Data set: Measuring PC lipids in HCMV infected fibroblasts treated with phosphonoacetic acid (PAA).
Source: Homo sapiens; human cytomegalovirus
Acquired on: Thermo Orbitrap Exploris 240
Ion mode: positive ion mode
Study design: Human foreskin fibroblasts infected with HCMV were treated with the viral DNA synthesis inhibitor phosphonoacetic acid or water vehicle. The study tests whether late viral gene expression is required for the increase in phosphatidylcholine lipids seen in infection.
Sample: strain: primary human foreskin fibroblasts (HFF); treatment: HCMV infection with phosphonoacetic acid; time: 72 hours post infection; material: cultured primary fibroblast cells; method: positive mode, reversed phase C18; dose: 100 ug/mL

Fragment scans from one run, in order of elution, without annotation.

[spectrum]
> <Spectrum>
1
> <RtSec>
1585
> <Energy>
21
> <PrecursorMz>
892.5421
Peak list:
105.0699 (240);
122.9940 (185);
127.1508 (189);
144.0085 (188);
211.2234 (191);
212.0197 (179);
259.1665 (193);
535.3561 (238);
542.9471 (197);
892.5421 (1000)

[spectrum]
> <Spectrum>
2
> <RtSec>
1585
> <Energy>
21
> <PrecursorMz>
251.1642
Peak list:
98.9841 (190);
223.0749 (76);
251.1640 (1000)

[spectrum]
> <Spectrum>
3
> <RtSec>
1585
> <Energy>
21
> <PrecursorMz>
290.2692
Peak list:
64.9786 (81);
70.9956 (77);
164.1927 (77);
180.0924 (71);
290.2693 (1000)

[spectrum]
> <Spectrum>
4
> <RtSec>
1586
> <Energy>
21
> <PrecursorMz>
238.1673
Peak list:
92.9058 (74);
104.0655 (73);
111.9390 (63);
131.0855 (169);
132.0891 (238);
203.0852 (425);
238.1671 (1000)

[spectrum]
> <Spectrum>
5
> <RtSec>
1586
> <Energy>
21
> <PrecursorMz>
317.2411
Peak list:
66.0272 (140);
102.1278 (1000);
280.9536 (171);
299.1620 (417)

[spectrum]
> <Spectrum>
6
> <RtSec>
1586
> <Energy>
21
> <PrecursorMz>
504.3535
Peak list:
65.8821 (238);
102.1277 (1000);
174.1123 (257);
219.0412 (248)

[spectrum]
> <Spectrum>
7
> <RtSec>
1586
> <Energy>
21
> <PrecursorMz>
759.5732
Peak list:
149.0453 (419);
203.0850 (667);
221.0836 (231);
281.0511 (474);
282.0519 (277);
299.0613 (1000);
300.0632 (367);
355.0706 (242);
356.0703 (352);
359.0282 (419);
360.0278 (242);
415.0374 (385);
430.0892 (339);
504.1068 (238)

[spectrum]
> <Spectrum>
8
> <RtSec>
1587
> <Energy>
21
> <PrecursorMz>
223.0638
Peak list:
65.9056 (109);
149.0233 (306);
197.0889 (106);
223.0641 (1000)

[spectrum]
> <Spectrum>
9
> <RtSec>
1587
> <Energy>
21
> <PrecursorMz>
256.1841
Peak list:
88.0757 (18);
194.0092 (109);
256.1841 (1000)

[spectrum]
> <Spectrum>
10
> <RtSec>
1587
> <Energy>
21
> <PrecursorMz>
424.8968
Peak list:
58.0807 (145);
61.0127 (155);
64.9774 (217);
109.0380 (149);
158.9641 (1000);
203.0849 (657);
288.9214 (160);
311.0996 (147);
320.7774 (133);
342.2325 (131);
365.1915 (181);
387.4233 (135);
402.7501 (133);
424.8963 (634)

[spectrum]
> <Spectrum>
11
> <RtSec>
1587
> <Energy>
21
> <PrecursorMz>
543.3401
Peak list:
134.8966 (201);
501.3647 (206);
543.3420 (1000)

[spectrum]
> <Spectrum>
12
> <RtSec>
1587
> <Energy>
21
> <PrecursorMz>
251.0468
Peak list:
98.9844 (182);
251.0469 (1000)

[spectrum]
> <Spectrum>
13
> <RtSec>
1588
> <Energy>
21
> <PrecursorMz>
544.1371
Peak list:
57.9175 (92);
66.9650 (115);
66.9672 (106);
68.9192 (102);
105.0700 (343);
227.0840 (186);
544.1372 (1000)

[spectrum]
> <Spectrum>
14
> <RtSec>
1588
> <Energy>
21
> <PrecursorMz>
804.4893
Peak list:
89.0597 (187);
105.0699 (187);
186.1126 (135);
227.0175 (149);
264.7711 (144);
301.8236 (120);
321.3422 (130);
417.4108 (135);
600.2736 (137);
804.4872 (1000)

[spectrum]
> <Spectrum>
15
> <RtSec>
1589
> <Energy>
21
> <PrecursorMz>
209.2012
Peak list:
51.0256 (7);
58.9172 (6);
89.9099 (7);
105.9661 (6);
131.0491 (6);
149.0230 (17);
191.1788 (8);
203.0854 (31);
209.2011 (1000)

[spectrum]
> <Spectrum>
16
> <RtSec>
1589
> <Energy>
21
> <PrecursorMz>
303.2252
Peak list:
65.9193 (237);
102.1277 (1000);
181.8214 (177);
237.1340 (257);
279.1941 (198);
299.7821 (195)

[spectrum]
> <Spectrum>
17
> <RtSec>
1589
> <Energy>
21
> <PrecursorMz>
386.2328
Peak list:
74.0963 (1000);
80.8981 (865);
89.0528 (856);
113.0265 (962);
131.8630 (884);
142.0697 (789)

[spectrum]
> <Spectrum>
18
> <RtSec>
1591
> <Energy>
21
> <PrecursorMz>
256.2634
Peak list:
194.0092 (46);
256.2632 (1000)

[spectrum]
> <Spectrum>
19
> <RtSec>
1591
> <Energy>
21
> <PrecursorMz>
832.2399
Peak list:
149.0449 (98);
155.0706 (92);
225.0420 (64);
239.0949 (93);
281.0515 (112);
298.1115 (62);
299.0620 (157);
344.9772 (59);
355.0700 (458);
359.0279 (73);
415.0369 (108);
621.6461 (62);
709.7646 (61);
832.2382 (1000)

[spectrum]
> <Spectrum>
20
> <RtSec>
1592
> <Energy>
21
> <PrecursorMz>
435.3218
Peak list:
50.7166 (716);
54.5734 (726);
58.4020 (862);
62.3481 (698);
67.1527 (854);
71.1922 (736);
90.4168 (752);
98.9838 (1000);
124.8042 (899);
201.3612 (760);
225.9986 (904);
256.3608 (847);
287.3784 (859);
327.7208 (809)

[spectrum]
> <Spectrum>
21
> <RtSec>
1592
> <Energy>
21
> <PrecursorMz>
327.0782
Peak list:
56.9393 (71);
98.9842 (140);
112.0596 (74);
133.0863 (92);
136.9184 (72);
189.2259 (80);
247.1333 (97);
327.0784 (1000)

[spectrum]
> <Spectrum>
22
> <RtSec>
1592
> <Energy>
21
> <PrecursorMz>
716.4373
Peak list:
81.9779 (140);
89.0601 (262);
105.0696 (169);
133.0860 (265);
144.1273 (154);
177.1121 (182);
186.2015 (140);
269.1070 (157);
283.7618 (171);
365.2601 (182);
716.4360 (1000)

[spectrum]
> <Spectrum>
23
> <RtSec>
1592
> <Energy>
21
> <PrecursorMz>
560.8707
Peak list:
143.0766 (305);
158.9641 (1000);
163.0890 (286);
348.3948 (320);
424.8969 (585);
560.8743 (350)

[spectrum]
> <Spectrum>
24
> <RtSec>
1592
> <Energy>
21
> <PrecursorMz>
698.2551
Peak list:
156.1183 (163);
203.0851 (1000);
221.0846 (507);
225.0430 (240);
239.0948 (245);
295.1028 (475);
369.1210 (268);
472.7147 (222);
642.0596 (185);
651.4805 (188);
698.2554 (712)

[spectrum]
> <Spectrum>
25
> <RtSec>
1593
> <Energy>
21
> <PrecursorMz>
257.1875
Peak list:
103.1427 (32);
132.8263 (34);
195.0123 (55);
196.0049 (48);
257.1876 (1000)

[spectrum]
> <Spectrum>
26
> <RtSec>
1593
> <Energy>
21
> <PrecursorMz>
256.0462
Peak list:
88.0757 (96);
194.0092 (602);
256.0460 (1000)

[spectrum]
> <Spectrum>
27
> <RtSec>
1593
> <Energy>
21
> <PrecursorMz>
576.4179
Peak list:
73.0475 (143);
102.1276 (1000);
186.8327 (139);
393.3020 (139);
576.4167 (284)

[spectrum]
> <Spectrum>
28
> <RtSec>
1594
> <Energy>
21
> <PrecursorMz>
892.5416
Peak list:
100.8586 (60);
105.0699 (164);
133.0859 (112);
177.1125 (107);
196.2457 (60);
294.7049 (67);
298.7189 (60);
373.2160 (89);
520.1746 (58);
850.6458 (73);
892.5418 (1000)

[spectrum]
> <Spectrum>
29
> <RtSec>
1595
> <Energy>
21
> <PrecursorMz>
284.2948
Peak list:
191.1245 (8);
284.2948 (1000)

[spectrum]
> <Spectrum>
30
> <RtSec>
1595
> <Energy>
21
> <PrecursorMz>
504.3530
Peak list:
102.1277 (1000);
203.0855 (790);
361.3896 (105);
504.3500 (146)

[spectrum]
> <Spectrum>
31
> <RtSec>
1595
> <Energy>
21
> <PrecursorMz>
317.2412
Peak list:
102.1277 (1000);
299.1608 (239)

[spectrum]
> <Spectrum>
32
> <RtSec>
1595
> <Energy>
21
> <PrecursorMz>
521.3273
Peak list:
105.0698 (1000);
127.1285 (132);
133.0858 (274);
512.8121 (309);
521.3275 (563)

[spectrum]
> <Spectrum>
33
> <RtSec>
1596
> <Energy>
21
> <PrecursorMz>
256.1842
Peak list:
194.0093 (102);
256.1842 (1000)

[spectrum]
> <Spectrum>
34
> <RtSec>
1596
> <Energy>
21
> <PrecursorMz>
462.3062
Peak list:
56.1857 (125);
60.0808 (1000);
102.1279 (160);
138.4393 (133);
462.3057 (219)

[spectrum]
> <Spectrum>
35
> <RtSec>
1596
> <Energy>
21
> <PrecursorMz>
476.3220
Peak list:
74.0964 (1000);
84.0935 (195);
120.9410 (230);
158.9638 (303);
465.0244 (214)

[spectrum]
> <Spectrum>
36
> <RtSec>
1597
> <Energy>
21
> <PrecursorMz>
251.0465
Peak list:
61.9400 (27);
65.9299 (28);
96.9259 (31);
98.9842 (73);
163.0982 (28);
191.2183 (26);
203.0851 (193);
223.0754 (36);
251.0466 (1000)

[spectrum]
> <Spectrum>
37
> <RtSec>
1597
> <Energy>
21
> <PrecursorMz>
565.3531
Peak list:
133.0855 (136);
308.9220 (130);
328.9128 (151);
489.8649 (122);
503.9676 (130);
532.1503 (135);
556.8410 (150);
565.3550 (1000)

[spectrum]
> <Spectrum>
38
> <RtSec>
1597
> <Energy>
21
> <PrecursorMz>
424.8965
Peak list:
50.9390 (123);
55.9539 (131);
89.0930 (133);
90.9767 (151);
133.0869 (141);
151.8268 (132);
158.9642 (1000);
233.1615 (121);
239.1488 (300);
287.9122 (127);
288.9210 (233);
365.1934 (200);
424.8977 (639)

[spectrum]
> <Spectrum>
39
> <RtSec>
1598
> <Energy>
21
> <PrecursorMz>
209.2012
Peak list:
149.0235 (32);
209.2011 (1000)

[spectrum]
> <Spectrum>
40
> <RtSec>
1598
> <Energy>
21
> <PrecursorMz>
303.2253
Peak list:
102.1276 (1000);
169.1118 (126);
174.0394 (121);
237.1334 (120)

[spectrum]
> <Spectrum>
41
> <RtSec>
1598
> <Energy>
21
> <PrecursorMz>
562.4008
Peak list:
88.1121 (1000);
200.1969 (52);
230.0647 (46);
265.1873 (52);
520.7564 (57);
562.4012 (301)

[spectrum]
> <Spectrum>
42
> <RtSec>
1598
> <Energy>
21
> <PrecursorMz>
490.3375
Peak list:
61.9217 (303);
88.1122 (1000);
94.0472 (325);
97.9519 (302);
345.2361 (342);
379.1257 (319);
410.2970 (368);
490.3418 (318)

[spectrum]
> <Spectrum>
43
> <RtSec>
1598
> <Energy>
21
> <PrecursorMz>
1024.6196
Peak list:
133.0858 (301);
144.9793 (139);
174.9834 (139);
175.1019 (140);
367.0263 (140);
369.9665 (132);
481.5227 (145);
491.7644 (138);
624.8612 (155);
672.6556 (160);
896.0389 (169);
1024.6241 (1000)

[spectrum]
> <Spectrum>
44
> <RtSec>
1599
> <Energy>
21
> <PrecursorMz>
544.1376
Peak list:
102.1278 (98);
105.0699 (113);
173.8834 (56);
194.8447 (59);
227.0834 (199);
484.7027 (53);
544.1375 (1000)

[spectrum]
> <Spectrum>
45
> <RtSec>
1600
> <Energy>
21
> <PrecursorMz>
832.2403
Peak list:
125.9449 (59);
158.9638 (66);
221.0847 (110);
239.0954 (76);
240.0986 (61);
281.0519 (70);
299.0623 (145);
355.0702 (681);
366.0488 (62);
415.0370 (101);
624.8985 (62);
832.2354 (1000)

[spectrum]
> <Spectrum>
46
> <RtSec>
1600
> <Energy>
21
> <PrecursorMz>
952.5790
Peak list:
105.0700 (134);
133.0858 (229);
202.0900 (95);
215.1830 (64);
332.2610 (64);
358.0967 (67);
373.2160 (85);
403.6782 (69);
952.5778 (1000)

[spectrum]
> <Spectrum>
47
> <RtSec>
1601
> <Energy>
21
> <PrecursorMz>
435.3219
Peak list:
56.9789 (966);
65.9320 (1000);
65.9344 (863);
98.9842 (793);
143.8572 (816);
193.7932 (759);
207.0847 (807);
272.8109 (856);
324.8532 (792);
331.9059 (873)

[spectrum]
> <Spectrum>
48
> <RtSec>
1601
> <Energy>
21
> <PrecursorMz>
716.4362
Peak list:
89.0599 (144);
105.0700 (225);
122.8785 (77);
133.0860 (251);
177.1120 (78);
223.0142 (82);
697.4008 (76);
699.4124 (113);
716.4351 (1000)

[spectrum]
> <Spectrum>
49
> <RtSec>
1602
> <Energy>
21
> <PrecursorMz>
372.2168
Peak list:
56.9498 (422);
60.0808 (805);
117.1470 (461);
139.9672 (530);
140.0472 (444);
146.8604 (569);
176.1839 (547);
275.3386 (455);
356.0696 (1000)

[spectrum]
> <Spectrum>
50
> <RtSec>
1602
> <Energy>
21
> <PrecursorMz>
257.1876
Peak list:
195.0128 (71);
257.1878 (1000)

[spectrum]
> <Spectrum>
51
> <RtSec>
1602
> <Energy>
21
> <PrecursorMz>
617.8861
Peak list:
133.0859 (206);
163.0216 (116);
243.7239 (124);
305.8758 (126);
430.5173 (132);
438.7234 (134);
460.4165 (128);
497.5910 (133);
570.1319 (123);
608.8659 (170);
617.8892 (1000)

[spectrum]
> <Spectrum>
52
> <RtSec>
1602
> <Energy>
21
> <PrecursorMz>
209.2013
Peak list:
49.9896 (989);
88.9655 (973);
90.9919 (994);
170.8772 (1000)

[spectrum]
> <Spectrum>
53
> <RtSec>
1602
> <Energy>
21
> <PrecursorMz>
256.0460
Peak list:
194.0092 (727);
256.0461 (1000)

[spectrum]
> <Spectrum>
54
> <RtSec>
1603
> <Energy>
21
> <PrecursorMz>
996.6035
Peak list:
105.0697 (143);
133.0859 (177);
289.8557 (60);
329.1898 (81);
439.9067 (50);
503.5623 (49);
996.6025 (1000)

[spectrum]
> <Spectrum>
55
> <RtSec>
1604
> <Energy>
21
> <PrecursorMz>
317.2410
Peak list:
84.9288 (163);
102.1276 (1000);
134.9583 (153);
152.9298 (162);
299.1592 (186);
304.9200 (160)

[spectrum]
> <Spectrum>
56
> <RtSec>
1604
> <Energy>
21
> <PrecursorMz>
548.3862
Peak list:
74.0964 (1000);
125.9399 (81);
378.0759 (78);
548.3900 (564)

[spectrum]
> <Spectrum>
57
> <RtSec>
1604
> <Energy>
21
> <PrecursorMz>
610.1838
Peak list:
86.0468 (90);
105.0701 (97);
126.8551 (71);
128.1396 (69);
202.0673 (85);
221.0842 (83);
281.0514 (85);
355.0704 (654);
361.7612 (75);
452.9692 (71);
495.8943 (73);
610.1831 (1000)

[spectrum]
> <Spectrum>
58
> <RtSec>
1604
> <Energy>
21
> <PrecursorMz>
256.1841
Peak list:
102.0913 (40);
194.0090 (106);
256.1842 (1000)

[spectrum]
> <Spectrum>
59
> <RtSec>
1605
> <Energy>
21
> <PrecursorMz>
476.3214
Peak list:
74.0965 (1000);
94.9614 (128);
158.9643 (348);
216.9818 (126);
269.8532 (152);
350.7731 (141);
363.1718 (307);
364.1748 (371);
420.2361 (281)

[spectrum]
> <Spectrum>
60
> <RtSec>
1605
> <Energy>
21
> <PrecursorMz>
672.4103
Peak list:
79.0234 (324);
80.8816 (278);
89.0597 (489);
105.0700 (305);
121.0416 (264);
133.0860 (709);
140.9044 (280);
177.1123 (300);
316.9345 (279);
326.3877 (301);
410.9070 (295);
505.8069 (272);
586.4606 (255);
672.4091 (1000)

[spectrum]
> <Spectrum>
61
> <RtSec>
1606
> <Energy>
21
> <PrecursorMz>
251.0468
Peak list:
116.8424 (16);
195.1019 (20);
203.0859 (78);
251.0468 (1000)

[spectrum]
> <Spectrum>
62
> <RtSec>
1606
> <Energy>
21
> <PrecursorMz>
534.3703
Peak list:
60.0808 (925);
177.1577 (113);
445.3055 (130);
534.3742 (1000)

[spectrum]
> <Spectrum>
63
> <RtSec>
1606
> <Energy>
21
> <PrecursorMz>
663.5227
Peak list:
96.9430 (219);
147.0687 (228);
192.9418 (240);
337.3176 (246);
365.8399 (235);
413.2619 (270);
495.2657 (1000);
551.3283 (889);
607.3923 (921)

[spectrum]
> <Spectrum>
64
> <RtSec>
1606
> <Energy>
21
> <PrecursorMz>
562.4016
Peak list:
88.1121 (1000);
562.4034 (232)

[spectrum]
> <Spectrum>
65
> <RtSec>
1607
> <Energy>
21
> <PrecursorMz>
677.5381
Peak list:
106.1145 (845);
106.1189 (781);
135.1511 (832);
194.2346 (925);
265.2451 (944);
419.0681 (1000);
542.8117 (951)

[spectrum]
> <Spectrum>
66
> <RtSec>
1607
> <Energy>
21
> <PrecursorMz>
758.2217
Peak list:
149.0449 (70);
184.0738 (82);
221.0846 (66);
225.0427 (88);
239.0952 (108);
281.0522 (86);
299.0620 (301);
341.0183 (61);
355.0690 (130);
359.0294 (146);
415.0363 (161);
429.0890 (117);
503.1066 (131);
758.2220 (1000)

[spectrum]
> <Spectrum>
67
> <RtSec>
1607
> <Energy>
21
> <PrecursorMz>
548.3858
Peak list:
71.0906 (142);
74.0964 (1000);
75.0998 (176);
81.9489 (134);
83.9221 (141);
230.2248 (147);
262.1393 (181)

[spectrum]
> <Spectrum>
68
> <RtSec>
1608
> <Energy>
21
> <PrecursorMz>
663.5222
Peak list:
90.0673 (217);
203.0853 (1000);
387.1479 (211);
397.1944 (202);
456.0070 (209);
552.3318 (376);
608.3962 (230)

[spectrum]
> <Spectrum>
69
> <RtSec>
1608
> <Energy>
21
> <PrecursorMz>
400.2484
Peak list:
80.9477 (1000);
95.0882 (680)

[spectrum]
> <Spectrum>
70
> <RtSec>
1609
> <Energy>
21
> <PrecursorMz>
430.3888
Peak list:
60.0808 (72);
97.9996 (33);
158.9639 (463);
255.7935 (33);
311.2944 (469);
360.0292 (54);
361.0276 (38);
430.3889 (1000)

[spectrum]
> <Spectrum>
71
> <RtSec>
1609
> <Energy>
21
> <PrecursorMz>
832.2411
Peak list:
221.0849 (111);
239.0957 (75);
249.8614 (58);
281.0511 (198);
299.0613 (165);
355.0702 (586);
359.0272 (88);
415.0376 (120);
429.0869 (93);
560.8717 (70);
619.6080 (58);
638.2197 (66);
686.2886 (56);
832.2374 (1000)

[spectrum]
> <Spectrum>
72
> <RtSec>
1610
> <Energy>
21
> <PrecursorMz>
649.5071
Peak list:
75.0482 (840);
90.0025 (895);
107.1264 (941);
130.1418 (1000);
244.1608 (935);
371.0911 (983);
417.1044 (932);
455.4337 (890)

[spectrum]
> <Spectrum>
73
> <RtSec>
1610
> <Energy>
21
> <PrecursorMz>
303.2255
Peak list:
84.0687 (206);
84.9477 (137);
102.1277 (1000);
237.1334 (321)

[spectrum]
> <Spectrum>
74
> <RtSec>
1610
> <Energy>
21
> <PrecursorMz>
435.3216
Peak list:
68.0383 (1000);
103.8777 (808);
144.1019 (869);
236.2105 (989)

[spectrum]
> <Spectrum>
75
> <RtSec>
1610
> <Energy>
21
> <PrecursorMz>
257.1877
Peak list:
203.0855 (102);
257.1880 (1000)

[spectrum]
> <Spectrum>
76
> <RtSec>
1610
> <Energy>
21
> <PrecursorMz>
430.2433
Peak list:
60.0807 (83);
158.9640 (871);
311.2943 (1000);
426.9153 (79);
430.2415 (707)

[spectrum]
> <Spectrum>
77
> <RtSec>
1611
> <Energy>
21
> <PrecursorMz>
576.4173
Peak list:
102.1276 (1000);
119.9896 (24);
304.3752 (25);
338.8832 (26);
412.5075 (22);
576.4171 (322)

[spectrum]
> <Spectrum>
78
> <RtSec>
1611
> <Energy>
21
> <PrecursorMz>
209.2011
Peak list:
149.0233 (27);
167.0336 (7);
209.2011 (1000)

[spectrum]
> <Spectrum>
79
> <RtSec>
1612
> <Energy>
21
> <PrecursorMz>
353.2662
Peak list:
52.9916 (38);
80.9479 (138);
82.0184 (37);
169.0069 (39);
178.9535 (41);
197.0544 (48);
203.1361 (41);
274.8748 (41);
353.2663 (1000)

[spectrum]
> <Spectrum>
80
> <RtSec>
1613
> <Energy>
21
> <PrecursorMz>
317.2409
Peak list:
102.1276 (1000);
102.9703 (138);
203.0851 (726);
300.6837 (133);
315.0586 (128)

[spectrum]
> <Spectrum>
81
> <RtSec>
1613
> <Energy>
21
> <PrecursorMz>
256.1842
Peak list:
194.0092 (95);
256.1845 (1000)

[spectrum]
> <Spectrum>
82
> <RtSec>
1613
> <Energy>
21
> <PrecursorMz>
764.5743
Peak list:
102.1277 (1000);
122.9572 (74);
158.8891 (87);
158.9639 (84);
217.7820 (71);
230.7423 (77);
262.1219 (84);
262.1431 (74);
592.5873 (81);
764.5764 (466)

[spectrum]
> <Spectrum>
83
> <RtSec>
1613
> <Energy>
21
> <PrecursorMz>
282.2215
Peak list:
99.0376 (29);
113.8465 (28);
157.9380 (29);
200.0987 (34);
203.0849 (230);
265.2520 (35);
282.2218 (1000)

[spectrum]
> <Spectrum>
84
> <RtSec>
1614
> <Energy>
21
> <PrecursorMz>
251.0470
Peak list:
67.0418 (11);
75.0210 (14);
85.8753 (14);
137.0426 (13);
139.8246 (12);
193.1244 (14);
240.0337 (13);
251.0468 (1000)

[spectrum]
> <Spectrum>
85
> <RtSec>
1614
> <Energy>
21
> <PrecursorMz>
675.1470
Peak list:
99.1297 (56);
110.0762 (54);
167.9933 (65);
173.0957 (73);
224.0204 (258);
311.1996 (69);
382.3084 (85);
524.1466 (74);
675.1458 (1000)

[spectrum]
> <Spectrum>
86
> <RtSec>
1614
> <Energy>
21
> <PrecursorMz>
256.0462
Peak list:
194.0093 (540);
256.0464 (1000)

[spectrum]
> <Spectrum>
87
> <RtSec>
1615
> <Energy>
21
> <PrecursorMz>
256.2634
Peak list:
256.0464 (8);
256.1845 (55);
256.2633 (1000)

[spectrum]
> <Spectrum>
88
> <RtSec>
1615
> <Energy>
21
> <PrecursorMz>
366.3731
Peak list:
148.1439 (27);
180.8973 (30);
284.2949 (88);
293.3407 (35);
322.3962 (28);
359.4360 (32);
366.3727 (1000)

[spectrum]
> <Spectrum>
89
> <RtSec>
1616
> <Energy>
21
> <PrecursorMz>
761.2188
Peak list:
118.8825 (81);
133.0855 (97);
184.0733 (955);
190.8335 (70);
239.7697 (95);
265.9226 (94);
355.0688 (79);
439.0984 (82);
538.0152 (82);
558.6356 (104);
583.4811 (84);
673.2774 (99);
761.2213 (1000)

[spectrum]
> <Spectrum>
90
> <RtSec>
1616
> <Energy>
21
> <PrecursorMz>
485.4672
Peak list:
66.8969 (164);
102.1279 (1000);
107.8898 (171);
186.9099 (210);
279.1156 (219);
317.7567 (166);
328.4009 (172);
345.1349 (181);
433.6878 (170);
452.9528 (168)

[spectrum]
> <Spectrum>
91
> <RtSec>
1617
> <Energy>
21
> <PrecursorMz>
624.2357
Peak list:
88.1120 (279);
102.1280 (324);
173.1501 (236);
295.1041 (291);
369.1244 (289);
448.9329 (260);
624.2366 (1000)
